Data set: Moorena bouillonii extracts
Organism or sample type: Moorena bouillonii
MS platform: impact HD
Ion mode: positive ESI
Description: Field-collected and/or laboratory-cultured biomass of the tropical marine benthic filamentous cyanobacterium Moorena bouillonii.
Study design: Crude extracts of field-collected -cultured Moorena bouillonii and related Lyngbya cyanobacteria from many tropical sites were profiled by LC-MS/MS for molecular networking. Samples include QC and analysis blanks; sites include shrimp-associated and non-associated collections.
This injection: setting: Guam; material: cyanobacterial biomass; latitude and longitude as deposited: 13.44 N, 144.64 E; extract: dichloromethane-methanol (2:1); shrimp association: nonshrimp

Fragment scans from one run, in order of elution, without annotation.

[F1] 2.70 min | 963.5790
m/z:208.1159; ab:58 | m/z:209.1192; ab:8 | m/z:222.1328; ab:8 | m/z:321.2074; ab:100 | m/z:322.2108; ab:21 | m/z:324.2185; ab:6 | m/z:335.2234; ab:13 | m/z:437.3081; ab:4 | m/z:531.3516; ab:7

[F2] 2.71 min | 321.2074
m/z:58.0309; ab:4 | m/z:81.0381; ab:4 | m/z:91.0234; ab:8 | m/z:95.0555; ab:11 | m/z:105.0415; ab:5 | m/z:107.0573; ab:4 | m/z:117.0439; ab:5 | m/z:129.0453; ab:5 | m/z:131.0592; ab:6 | m/z:155.0628; ab:6 | m/z:157.0809; ab:4 | m/z:164.0857; ab:5 | m/z:169.0814; ab:6 | m/z:180.1191; ab:50 | m/z:181.1236; ab:5 | m/z:187.0930; ab:5 | m/z:208.1159; ab:100 | m/z:209.1172; ab:10

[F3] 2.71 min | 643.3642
m/z:114.0639; ab:54 | m/z:142.0624; ab:100 | m/z:143.0671; ab:9 | m/z:154.1369; ab:8 | m/z:180.1180; ab:6 | m/z:192.0838; ab:11 | m/z:195.1297; ab:8 | m/z:196.1145; ab:14 | m/z:208.1154; ab:45 | m/z:209.1186; ab:8 | m/z:211.1269; ab:21 | m/z:220.0801; ab:16 | m/z:255.1561; ab:19 | m/z:321.2072; ab:32 | m/z:324.2183; ab:60 | m/z:325.2212; ab:12 | m/z:402.2331; ab:13 | m/z:515.3186; ab:18

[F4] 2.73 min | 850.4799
m/z:156.0794; ab:1 | m/z:220.1162; ab:1 | m/z:240.1445; ab:2 | m/z:333.2081; ab:1 | m/z:353.2356; ab:1 | m/z:522.2770; ab:1 | m/z:554.3009; ab:2 | m/z:555.3068; ab:1 | m/z:567.2598; ab:1 | m/z:703.3876; ab:3 | m/z:704.3918; ab:1 | m/z:735.4150; ab:4 | m/z:736.4197; ab:2 | m/z:737.4155; ab:1 | m/z:818.4532; ab:8 | m/z:819.4568; ab:4 | m/z:820.4607; ab:1 | m/z:850.4796; ab:100

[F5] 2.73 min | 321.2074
m/z:79.0219; ab:7 | m/z:81.0366; ab:5 | m/z:91.0232; ab:6 | m/z:95.0568; ab:9 | m/z:105.0424; ab:7 | m/z:107.0567; ab:5 | m/z:117.0432; ab:7 | m/z:129.0439; ab:7 | m/z:131.0607; ab:7 | m/z:143.0630; ab:6 | m/z:145.0774; ab:5 | m/z:155.0628; ab:7 | m/z:180.1184; ab:49 | m/z:181.1213; ab:6 | m/z:182.0440; ab:9 | m/z:208.1158; ab:100 | m/z:209.1190; ab:12 | m/z:223.0730; ab:6

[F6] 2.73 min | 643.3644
m/z:114.0638; ab:51 | m/z:142.0623; ab:100 | m/z:143.0654; ab:8 | m/z:154.1367; ab:6 | m/z:192.0831; ab:9 | m/z:196.1145; ab:13 | m/z:208.1158; ab:45 | m/z:211.1274; ab:18 | m/z:220.0812; ab:20 | m/z:222.1315; ab:7 | m/z:255.1563; ab:21 | m/z:321.2072; ab:36 | m/z:322.2103; ab:6 | m/z:324.2182; ab:58 | m/z:325.2224; ab:12 | m/z:402.2327; ab:12 | m/z:515.3191; ab:19 | m/z:516.3239; ab:6

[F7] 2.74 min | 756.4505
m/z:126.0289; ab:15 | m/z:142.0625; ab:8 | m/z:196.1148; ab:11 | m/z:211.1267; ab:39 | m/z:274.1292; ab:6 | m/z:324.2183; ab:100 | m/z:325.2223; ab:18 | m/z:437.3070; ab:65 | m/z:438.3124; ab:16 | m/z:493.3268; ab:13 | m/z:553.3477; ab:13 | m/z:578.3799; ab:36 | m/z:579.3835; ab:13 | m/z:628.4061; ab:16 | m/z:638.4037; ab:55 | m/z:639.4070; ab:21 | m/z:698.4253; ab:55 | m/z:699.4281; ab:22

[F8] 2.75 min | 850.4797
m/z:220.1169; ab:1 | m/z:240.1444; ab:1 | m/z:333.2082; ab:1 | m/z:353.2350; ab:1 | m/z:522.2755; ab:1 | m/z:554.3016; ab:3 | m/z:555.3049; ab:1 | m/z:567.2592; ab:1 | m/z:703.3887; ab:4 | m/z:704.3903; ab:2 | m/z:705.3903; ab:1 | m/z:735.4154; ab:5 | m/z:736.4183; ab:2 | m/z:737.4201; ab:1 | m/z:818.4525; ab:9 | m/z:819.4551; ab:4 | m/z:820.4585; ab:2 | m/z:850.4793; ab:100

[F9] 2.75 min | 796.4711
m/z:100.0828; ab:5 | m/z:128.0817; ab:22 | m/z:156.0797; ab:78 | m/z:157.0828; ab:7 | m/z:168.0271; ab:6 | m/z:182.0979; ab:12 | m/z:213.1428; ab:26 | m/z:243.1561; ab:8 | m/z:292.1618; ab:9 | m/z:469.2479; ab:10 | m/z:518.3386; ab:5 | m/z:554.3029; ab:14 | m/z:584.3135; ab:7 | m/z:669.3676; ab:5 | m/z:681.4055; ab:5 | m/z:711.4175; ab:13 | m/z:712.4204; ab:6 | m/z:796.4710; ab:100

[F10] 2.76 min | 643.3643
m/z:114.0639; ab:39 | m/z:142.0624; ab:100 | m/z:154.1354; ab:7 | m/z:180.1202; ab:6 | m/z:192.0828; ab:12 | m/z:196.1142; ab:13 | m/z:208.1156; ab:33 | m/z:209.1174; ab:9 | m/z:211.1279; ab:20 | m/z:220.0800; ab:11 | m/z:222.1326; ab:12 | m/z:255.1570; ab:15 | m/z:274.1331; ab:7 | m/z:321.2070; ab:26 | m/z:324.2181; ab:64 | m/z:325.2225; ab:6 | m/z:402.2305; ab:6 | m/z:515.3193; ab:13

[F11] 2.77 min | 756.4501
m/z:126.0294; ab:12 | m/z:196.1154; ab:8 | m/z:211.1272; ab:33 | m/z:324.2191; ab:71 | m/z:325.2215; ab:11 | m/z:437.3057; ab:39 | m/z:438.3109; ab:14 | m/z:493.3261; ab:30 | m/z:494.3297; ab:7 | m/z:553.3481; ab:20 | m/z:554.3515; ab:8 | m/z:578.3817; ab:55 | m/z:579.3856; ab:19 | m/z:628.4078; ab:8 | m/z:638.4027; ab:100 | m/z:639.4072; ab:36 | m/z:698.4249; ab:86 | m/z:699.4267; ab:30

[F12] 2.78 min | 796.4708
m/z:100.0829; ab:7 | m/z:128.0815; ab:26 | m/z:156.0797; ab:87 | m/z:157.0828; ab:8 | m/z:168.0267; ab:7 | m/z:182.0978; ab:14 | m/z:213.1428; ab:24 | m/z:243.1557; ab:9 | m/z:292.1619; ab:11 | m/z:469.2485; ab:12 | m/z:554.3035; ab:17 | m/z:555.3068; ab:7 | m/z:584.3149; ab:8 | m/z:669.3691; ab:7 | m/z:681.4059; ab:7 | m/z:711.4166; ab:14 | m/z:712.4203; ab:7 | m/z:796.4709; ab:100

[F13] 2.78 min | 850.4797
m/z:182.0966; ab:1 | m/z:220.1159; ab:1 | m/z:240.1446; ab:2 | m/z:241.1485; ab:1 | m/z:333.2073; ab:1 | m/z:353.2347; ab:1 | m/z:458.1689; ab:1 | m/z:554.3010; ab:2 | m/z:555.3073; ab:1 | m/z:567.2597; ab:1 | m/z:703.3879; ab:3 | m/z:704.3911; ab:1 | m/z:735.4156; ab:4 | m/z:736.4207; ab:2 | m/z:818.4537; ab:9 | m/z:819.4572; ab:4 | m/z:820.4582; ab:1 | m/z:850.4798; ab:100

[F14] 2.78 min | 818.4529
m/z:182.0977; ab:1 | m/z:292.1631; ab:1 | m/z:522.2751; ab:3 | m/z:523.2794; ab:1 | m/z:554.3046; ab:1 | m/z:576.2896; ab:1 | m/z:594.2991; ab:1 | m/z:703.3901; ab:8 | m/z:704.3915; ab:3 | m/z:705.3915; ab:1 | m/z:818.4531; ab:100

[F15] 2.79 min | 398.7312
m/z:100.0829; ab:100 | m/z:102.0262; ab:12 | m/z:114.9942; ab:10 | m/z:116.0435; ab:54 | m/z:121.0382; ab:24 | m/z:135.0557; ab:18 | m/z:137.1077; ab:14 | m/z:142.0082; ab:14 | m/z:156.0242; ab:11 | m/z:161.0366; ab:10 | m/z:161.1098; ab:12 | m/z:168.0264; ab:44 | m/z:182.0433; ab:18 | m/z:182.0984; ab:39 | m/z:208.0611; ab:22 | m/z:243.1548; ab:17 | m/z:246.0979; ab:13 | m/z:292.1616; ab:47

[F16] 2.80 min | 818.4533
m/z:182.0989; ab:1 | m/z:509.2415; ab:1 | m/z:522.2739; ab:3 | m/z:523.2784; ab:1 | m/z:554.3041; ab:1 | m/z:576.2870; ab:1 | m/z:594.2952; ab:1 | m/z:703.3887; ab:8 | m/z:704.3917; ab:4 | m/z:705.3934; ab:1 | m/z:818.4532; ab:100

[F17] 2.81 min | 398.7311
m/z:70.0313; ab:11 | m/z:100.0830; ab:100 | m/z:102.0259; ab:12 | m/z:114.9940; ab:12 | m/z:116.0438; ab:62 | m/z:121.0387; ab:24 | m/z:135.0561; ab:13 | m/z:137.1085; ab:14 | m/z:142.0082; ab:11 | m/z:161.1105; ab:15 | m/z:168.0265; ab:48 | m/z:182.0434; ab:21 | m/z:182.0979; ab:33 | m/z:208.0617; ab:26 | m/z:243.1550; ab:10 | m/z:246.0973; ab:12 | m/z:292.1614; ab:42 | m/z:293.1640; ab:8

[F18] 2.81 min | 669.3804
m/z:114.0643; ab:37 | m/z:142.0627; ab:100 | m/z:143.0661; ab:10 | m/z:154.1361; ab:7 | m/z:192.0840; ab:16 | m/z:195.1320; ab:5 | m/z:196.1146; ab:14 | m/z:211.1268; ab:28 | m/z:220.0808; ab:29 | m/z:255.1555; ab:28 | m/z:274.1313; ab:8 | m/z:305.1760; ab:9 | m/z:324.2177; ab:88 | m/z:325.2210; ab:19 | m/z:402.2321; ab:26 | m/z:403.2363; ab:7 | m/z:515.3192; ab:46 | m/z:516.3208; ab:15

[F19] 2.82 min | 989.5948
m/z:208.1158; ab:43 | m/z:209.1192; ab:6 | m/z:321.2075; ab:100 | m/z:322.2104; ab:20 | m/z:324.2180; ab:4 | m/z:437.3078; ab:4 | m/z:531.3519; ab:8 | m/z:644.4396; ab:6

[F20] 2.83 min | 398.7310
m/z:70.0311; ab:10 | m/z:100.0830; ab:100 | m/z:102.0261; ab:10 | m/z:114.9938; ab:10 | m/z:116.0437; ab:57 | m/z:121.0383; ab:22 | m/z:135.0558; ab:13 | m/z:137.1082; ab:14 | m/z:142.0081; ab:10 | m/z:156.0260; ab:10 | m/z:161.1107; ab:11 | m/z:168.0268; ab:45 | m/z:182.0439; ab:20 | m/z:182.0979; ab:35 | m/z:208.0617; ab:24 | m/z:246.0979; ab:10 | m/z:292.1620; ab:41 | m/z:293.1649; ab:9

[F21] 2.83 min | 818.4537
m/z:182.0977; ab:1 | m/z:222.1318; ab:1 | m/z:292.1615; ab:1 | m/z:509.2427; ab:1 | m/z:522.2753; ab:3 | m/z:523.2756; ab:1 | m/z:554.3032; ab:1 | m/z:576.2858; ab:1 | m/z:594.2996; ab:1 | m/z:703.3881; ab:8 | m/z:704.3929; ab:4 | m/z:705.3915; ab:1 | m/z:818.4531; ab:100

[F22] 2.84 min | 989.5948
m/z:208.1159; ab:44 | m/z:209.1197; ab:6 | m/z:321.2076; ab:100 | m/z:322.2107; ab:20 | m/z:324.2184; ab:4 | m/z:437.3076; ab:5 | m/z:531.3522; ab:8 | m/z:644.4384; ab:6

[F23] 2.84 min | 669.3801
m/z:114.0643; ab:42 | m/z:142.0624; ab:100 | m/z:143.0649; ab:9 | m/z:164.0857; ab:7 | m/z:192.0834; ab:16 | m/z:195.1304; ab:10 | m/z:196.1150; ab:16 | m/z:211.1270; ab:30 | m/z:220.0796; ab:34 | m/z:255.1559; ab:26 | m/z:274.1323; ab:7 | m/z:289.1429; ab:7 | m/z:305.1744; ab:9 | m/z:324.2182; ab:88 | m/z:325.2210; ab:18 | m/z:402.2327; ab:22 | m/z:515.3197; ab:45 | m/z:516.3245; ab:14

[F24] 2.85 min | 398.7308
m/z:70.0314; ab:10 | m/z:100.0829; ab:100 | m/z:102.0260; ab:11 | m/z:114.9939; ab:11 | m/z:116.0436; ab:63 | m/z:121.0383; ab:26 | m/z:135.0562; ab:16 | m/z:137.1082; ab:14 | m/z:142.0085; ab:12 | m/z:156.0261; ab:9 | m/z:161.1103; ab:14 | m/z:168.0266; ab:46 | m/z:182.0439; ab:22 | m/z:182.0979; ab:32 | m/z:208.0615; ab:27 | m/z:243.1562; ab:10 | m/z:246.0973; ab:11 | m/z:292.1614; ab:46

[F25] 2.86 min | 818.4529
m/z:182.0978; ab:1 | m/z:222.1326; ab:2 | m/z:292.1625; ab:1 | m/z:522.2761; ab:3 | m/z:523.2767; ab:1 | m/z:554.3027; ab:1 | m/z:576.2858; ab:1 | m/z:594.2975; ab:1 | m/z:647.3603; ab:1 | m/z:703.3885; ab:8 | m/z:704.3925; ab:4 | m/z:705.3932; ab:1 | m/z:818.4534; ab:100

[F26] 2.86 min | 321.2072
m/z:81.0375; ab:4 | m/z:93.0383; ab:5 | m/z:95.0566; ab:12 | m/z:117.0432; ab:6 | m/z:180.1185; ab:62 | m/z:208.1158; ab:100 | m/z:209.1194; ab:9

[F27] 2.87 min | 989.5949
m/z:208.1158; ab:48 | m/z:209.1192; ab:6 | m/z:321.2074; ab:100 | m/z:322.2109; ab:20 | m/z:324.2184; ab:4 | m/z:437.3075; ab:5 | m/z:531.3517; ab:7 | m/z:644.4377; ab:6

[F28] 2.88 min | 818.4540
m/z:182.0976; ab:1 | m/z:222.1333; ab:2 | m/z:223.1370; ab:1 | m/z:335.2259; ab:1 | m/z:434.2966; ab:1 | m/z:435.2997; ab:1 | m/z:509.2415; ab:1 | m/z:522.2742; ab:3 | m/z:523.2790; ab:1 | m/z:547.3842; ab:1 | m/z:548.3886; ab:1 | m/z:554.3039; ab:1 | m/z:576.2859; ab:1 | m/z:594.2959; ab:1 | m/z:703.3889; ab:9 | m/z:704.3923; ab:4 | m/z:705.3903; ab:1 | m/z:818.4542; ab:100

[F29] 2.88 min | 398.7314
m/z:70.0311; ab:10 | m/z:100.0830; ab:100 | m/z:102.0262; ab:11 | m/z:114.9946; ab:11 | m/z:116.0438; ab:59 | m/z:121.0387; ab:25 | m/z:135.0557; ab:14 | m/z:137.1084; ab:13 | m/z:142.0083; ab:12 | m/z:161.0373; ab:8 | m/z:161.1107; ab:12 | m/z:168.0267; ab:43 | m/z:182.0442; ab:25 | m/z:182.0987; ab:31 | m/z:208.0617; ab:25 | m/z:243.1557; ab:9 | m/z:246.0978; ab:12 | m/z:292.1619; ab:41

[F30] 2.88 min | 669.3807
m/z:114.0643; ab:34 | m/z:142.0624; ab:100 | m/z:143.0664; ab:8 | m/z:154.1357; ab:6 | m/z:192.0826; ab:12 | m/z:195.1308; ab:7 | m/z:196.1153; ab:16 | m/z:211.1270; ab:24 | m/z:220.0809; ab:33 | m/z:255.1563; ab:22 | m/z:274.1307; ab:7 | m/z:305.1740; ab:8 | m/z:324.2184; ab:79 | m/z:325.2203; ab:13 | m/z:402.2327; ab:20 | m/z:403.2367; ab:7 | m/z:515.3198; ab:40 | m/z:516.3216; ab:14

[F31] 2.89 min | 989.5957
m/z:208.1158; ab:46 | m/z:209.1189; ab:6 | m/z:321.2073; ab:100 | m/z:322.2108; ab:19 | m/z:324.2181; ab:5 | m/z:335.2239; ab:5 | m/z:437.3072; ab:4 | m/z:531.3508; ab:9 | m/z:644.4379; ab:7

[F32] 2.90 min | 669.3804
m/z:114.0642; ab:49 | m/z:142.0625; ab:100 | m/z:143.0656; ab:8 | m/z:154.1364; ab:9 | m/z:164.0853; ab:7 | m/z:192.0838; ab:17 | m/z:195.1303; ab:10 | m/z:196.1146; ab:17 | m/z:211.1273; ab:27 | m/z:220.0800; ab:31 | m/z:255.1559; ab:25 | m/z:274.1320; ab:6 | m/z:324.2183; ab:80 | m/z:325.2217; ab:16 | m/z:402.2320; ab:17 | m/z:403.2377; ab:7 | m/z:515.3199; ab:39 | m/z:516.3231; ab:15

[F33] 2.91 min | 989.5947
m/z:208.1158; ab:47 | m/z:209.1192; ab:5 | m/z:222.1328; ab:4 | m/z:321.2076; ab:100 | m/z:322.2110; ab:20 | m/z:324.2194; ab:5 | m/z:335.2243; ab:6 | m/z:437.3078; ab:4 | m/z:531.3525; ab:10 | m/z:644.4391; ab:8

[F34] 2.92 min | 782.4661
m/z:98.0297; ab:5 | m/z:126.0289; ab:16 | m/z:142.0630; ab:10 | m/z:193.1048; ab:14 | m/z:196.1148; ab:11 | m/z:211.1261; ab:42 | m/z:212.1290; ab:5 | m/z:274.1322; ab:11 | m/z:324.2185; ab:100 | m/z:325.2212; ab:19 | m/z:437.3074; ab:82 | m/z:438.3111; ab:19 | m/z:524.3545; ab:31 | m/z:525.3635; ab:7 | m/z:628.4089; ab:24 | m/z:629.4100; ab:10

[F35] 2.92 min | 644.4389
m/z:180.1196; ab:10 | m/z:196.1149; ab:6 | m/z:208.1157; ab:100 | m/z:209.1188; ab:15 | m/z:222.1325; ab:14 | m/z:321.2077; ab:76 | m/z:322.2122; ab:15 | m/z:531.3536; ab:7 | m/z:644.4349; ab:4

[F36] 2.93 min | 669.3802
m/z:114.0640; ab:48 | m/z:142.0627; ab:100 | m/z:143.0663; ab:7 | m/z:154.1355; ab:7 | m/z:164.0864; ab:9 | m/z:192.0830; ab:16 | m/z:195.1317; ab:6 | m/z:196.1146; ab:13 | m/z:211.1263; ab:24 | m/z:220.0801; ab:31 | m/z:255.1562; ab:20 | m/z:274.1316; ab:8 | m/z:305.1764; ab:8 | m/z:324.2172; ab:62 | m/z:325.2205; ab:13 | m/z:402.2322; ab:19 | m/z:515.3196; ab:27 | m/z:516.3215; ab:10

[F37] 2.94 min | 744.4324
m/z:100.0826; ab:22 | m/z:120.0549; ab:10 | m/z:142.0634; ab:5 | m/z:248.1500; ab:20 | m/z:276.1451; ab:7 | m/z:403.2537; ab:34 | m/z:404.2561; ab:12 | m/z:493.3201; ab:5 | m/z:532.3401; ab:14 | m/z:564.3638; ab:70 | m/z:565.3688; ab:26 | m/z:624.3882; ab:100 | m/z:625.3896; ab:37 | m/z:626.4004; ab:11 | m/z:684.4095; ab:70 | m/z:685.4109; ab:25 | m/z:686.4084; ab:6 | m/z:744.4310; ab:92

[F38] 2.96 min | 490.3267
m/z:81.0379; ab:6 | m/z:95.0557; ab:5 | m/z:109.0370; ab:33 | m/z:109.0735; ab:5 | m/z:116.0799; ab:5 | m/z:137.0354; ab:5 | m/z:143.0021; ab:4 | m/z:149.0739; ab:5 | m/z:226.1281; ab:7 | m/z:233.2116; ab:5 | m/z:243.1956; ab:7 | m/z:261.2085; ab:15 | m/z:262.2130; ab:4 | m/z:270.1564; ab:9 | m/z:297.1865; ab:100 | m/z:298.1907; ab:21 | m/z:299.1841; ab:30 | m/z:300.1888; ab:5

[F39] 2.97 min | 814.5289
m/z:86.0653; ab:9 | m/z:196.1150; ab:19 | m/z:222.1328; ab:100 | m/z:223.1360; ab:15 | m/z:321.2074; ab:29 | m/z:322.2110; ab:6 | m/z:335.2237; ab:30 | m/z:336.2267; ab:8 | m/z:434.2963; ab:74 | m/z:435.3000; ab:21 | m/z:448.3135; ab:10 | m/z:547.3843; ab:50 | m/z:548.3870; ab:16 | m/z:561.3995; ab:10 | m/z:660.4690; ab:23 | m/z:661.4734; ab:11 | m/z:703.3887; ab:17 | m/z:758.4434; ab:5

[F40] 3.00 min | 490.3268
m/z:81.0370; ab:4 | m/z:95.0561; ab:5 | m/z:109.0371; ab:30 | m/z:109.0733; ab:6 | m/z:116.0796; ab:6 | m/z:119.0592; ab:4 | m/z:142.0625; ab:5 | m/z:149.0734; ab:5 | m/z:165.1423; ab:4 | m/z:222.1350; ab:6 | m/z:243.1981; ab:6 | m/z:261.2082; ab:14 | m/z:270.1585; ab:7 | m/z:297.1868; ab:100 | m/z:298.1901; ab:20 | m/z:299.1841; ab:31 | m/z:300.1891; ab:5 | m/z:324.2159; ab:5

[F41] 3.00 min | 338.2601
m/z:83.0536; ab:8 | m/z:112.0845; ab:32 | m/z:140.0831; ab:100 | m/z:141.0867; ab:8 | m/z:158.0953; ab:83 | m/z:159.0965; ab:9 | m/z:163.1267; ab:5 | m/z:338.2576; ab:6

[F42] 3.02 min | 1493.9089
m/z:638.4044; ab:6 | m/z:698.4254; ab:15 | m/z:699.4297; ab:6 | m/z:758.4474; ab:100 | m/z:759.4510; ab:42 | m/z:760.4542; ab:11

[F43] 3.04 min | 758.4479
m/z:308.1755; ab:9 | m/z:322.1916; ab:8 | m/z:324.2186; ab:5 | m/z:493.3259; ab:34 | m/z:494.3296; ab:11 | m/z:546.3530; ab:6 | m/z:553.3486; ab:26 | m/z:554.3519; ab:9 | m/z:578.3809; ab:59 | m/z:579.3836; ab:22 | m/z:613.3718; ab:8 | m/z:638.4035; ab:92 | m/z:639.4070; ab:40 | m/z:640.4097; ab:9 | m/z:698.4253; ab:81 | m/z:699.4288; ab:37 | m/z:700.4308; ab:8 | m/z:758.4471; ab:100

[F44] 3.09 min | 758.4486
m/z:126.0292; ab:19 | m/z:142.0626; ab:7 | m/z:196.1150; ab:12 | m/z:211.1273; ab:43 | m/z:324.2187; ab:100 | m/z:325.2218; ab:20 | m/z:437.3074; ab:65 | m/z:438.3107; ab:18 | m/z:493.3258; ab:17 | m/z:553.3495; ab:14 | m/z:578.3812; ab:31 | m/z:579.3848; ab:12 | m/z:628.4072; ab:14 | m/z:638.4040; ab:52 | m/z:639.4075; ab:22 | m/z:698.4257; ab:44 | m/z:699.4294; ab:20 | m/z:758.4476; ab:56

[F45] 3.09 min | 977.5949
m/z:222.1327; ab:54 | m/z:223.1359; ab:7 | m/z:324.2186; ab:5 | m/z:335.2239; ab:100 | m/z:336.2270; ab:22 | m/z:437.3076; ab:4 | m/z:545.3681; ab:6

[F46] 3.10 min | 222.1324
m/z:58.0308; ab:6 | m/z:67.0196; ab:37 | m/z:79.0210; ab:12 | m/z:81.0375; ab:35 | m/z:91.0229; ab:6 | m/z:93.0401; ab:10 | m/z:94.0475; ab:4 | m/z:95.0556; ab:100 | m/z:107.0571; ab:6 | m/z:109.0732; ab:39

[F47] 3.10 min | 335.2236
m/z:95.0557; ab:18 | m/z:109.0731; ab:18 | m/z:194.1350; ab:24 | m/z:222.1323; ab:100 | m/z:223.1356; ab:13

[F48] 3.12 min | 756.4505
m/z:98.0305; ab:5 | m/z:126.0294; ab:17 | m/z:142.0628; ab:7 | m/z:195.1307; ab:4 | m/z:196.1151; ab:11 | m/z:211.1272; ab:40 | m/z:212.1301; ab:6 | m/z:274.1315; ab:7 | m/z:324.2186; ab:100 | m/z:325.2219; ab:21 | m/z:437.3076; ab:66 | m/z:438.3106; ab:18 | m/z:578.3809; ab:5 | m/z:628.4073; ab:14 | m/z:629.4101; ab:6 | m/z:638.4038; ab:9 | m/z:698.4263; ab:8

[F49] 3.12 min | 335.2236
m/z:67.0202; ab:4 | m/z:95.0554; ab:26 | m/z:109.0736; ab:21 | m/z:194.1355; ab:27 | m/z:222.1326; ab:100 | m/z:223.1360; ab:14

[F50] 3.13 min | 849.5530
m/z:222.1328; ab:69 | m/z:223.1362; ab:10 | m/z:274.1315; ab:5 | m/z:335.2239; ab:100 | m/z:336.2269; ab:22

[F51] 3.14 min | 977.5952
m/z:222.1328; ab:56 | m/z:223.1361; ab:8 | m/z:324.2186; ab:5 | m/z:335.2239; ab:100 | m/z:336.2271; ab:21 | m/z:437.3071; ab:5 | m/z:545.3680; ab:5

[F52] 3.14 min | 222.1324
m/z:58.0307; ab:6 | m/z:65.0041; ab:6 | m/z:67.0199; ab:48 | m/z:79.0221; ab:17 | m/z:81.0384; ab:37 | m/z:91.0244; ab:16 | m/z:93.0415; ab:11 | m/z:95.0559; ab:100 | m/z:96.0599; ab:9 | m/z:107.0575; ab:8 | m/z:109.0735; ab:51 | m/z:119.0593; ab:5 | m/z:141.0552; ab:7

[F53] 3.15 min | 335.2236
m/z:95.0559; ab:21 | m/z:109.0731; ab:22 | m/z:194.1348; ab:27 | m/z:222.1323; ab:100 | m/z:223.1353; ab:12

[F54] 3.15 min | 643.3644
m/z:114.0640; ab:51 | m/z:142.0624; ab:100 | m/z:143.0658; ab:9 | m/z:154.1366; ab:6 | m/z:164.0855; ab:4 | m/z:192.0834; ab:11 | m/z:195.1306; ab:7 | m/z:196.1149; ab:13 | m/z:211.1265; ab:23 | m/z:220.0806; ab:17 | m/z:255.1569; ab:21 | m/z:274.1312; ab:6 | m/z:324.2183; ab:58 | m/z:325.2213; ab:13 | m/z:402.2327; ab:11 | m/z:515.3198; ab:18 | m/z:516.3237; ab:7

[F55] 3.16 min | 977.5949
m/z:222.1327; ab:56 | m/z:223.1362; ab:8 | m/z:324.2186; ab:5 | m/z:335.2239; ab:100 | m/z:336.2270; ab:21 | m/z:437.3074; ab:5 | m/z:545.3679; ab:5

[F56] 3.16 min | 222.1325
m/z:58.0304; ab:4 | m/z:65.0031; ab:7 | m/z:67.0195; ab:43 | m/z:79.0215; ab:8 | m/z:81.0376; ab:36 | m/z:91.0234; ab:9 | m/z:93.0391; ab:17 | m/z:94.0489; ab:4 | m/z:95.0557; ab:100 | m/z:96.0601; ab:6 | m/z:107.0582; ab:9 | m/z:109.0732; ab:34 | m/z:141.0545; ab:8 | m/z:147.0453; ab:5 | m/z:162.0689; ab:6

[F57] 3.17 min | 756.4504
m/z:86.0652; ab:4 | m/z:98.0304; ab:5 | m/z:126.0292; ab:19 | m/z:142.0626; ab:8 | m/z:195.1310; ab:4 | m/z:196.1150; ab:11 | m/z:211.1270; ab:41 | m/z:212.1305; ab:5 | m/z:274.1313; ab:7 | m/z:324.2184; ab:100 | m/z:325.2213; ab:20 | m/z:437.3074; ab:65 | m/z:438.3107; ab:17 | m/z:578.3801; ab:4 | m/z:628.4074; ab:13 | m/z:629.4104; ab:6 | m/z:638.4037; ab:10 | m/z:698.4254; ab:8

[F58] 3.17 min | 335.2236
m/z:67.0197; ab:5 | m/z:95.0555; ab:20 | m/z:109.0733; ab:20 | m/z:194.1348; ab:25 | m/z:195.1393; ab:4 | m/z:222.1325; ab:100 | m/z:223.1355; ab:13

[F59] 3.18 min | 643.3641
m/z:114.0641; ab:50 | m/z:115.0673; ab:4 | m/z:142.0624; ab:100 | m/z:143.0654; ab:8 | m/z:154.1369; ab:7 | m/z:192.0833; ab:10 | m/z:195.1305; ab:7 | m/z:196.1151; ab:12 | m/z:211.1270; ab:23 | m/z:220.0804; ab:16 | m/z:255.1567; ab:19 | m/z:274.1314; ab:5 | m/z:305.1748; ab:4 | m/z:324.2184; ab:59 | m/z:325.2220; ab:11 | m/z:402.2326; ab:10 | m/z:515.3191; ab:16 | m/z:516.3232; ab:6

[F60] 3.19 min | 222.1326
m/z:58.0311; ab:11 | m/z:65.0029; ab:6 | m/z:67.0195; ab:80 | m/z:79.0224; ab:13 | m/z:81.0378; ab:57 | m/z:91.0245; ab:11 | m/z:93.0400; ab:33 | m/z:95.0219; ab:6 | m/z:95.0554; ab:100 | m/z:105.0417; ab:5 | m/z:107.0569; ab:23 | m/z:109.0727; ab:59 | m/z:121.0436; ab:6 | m/z:141.0553; ab:12 | m/z:162.0697; ab:18
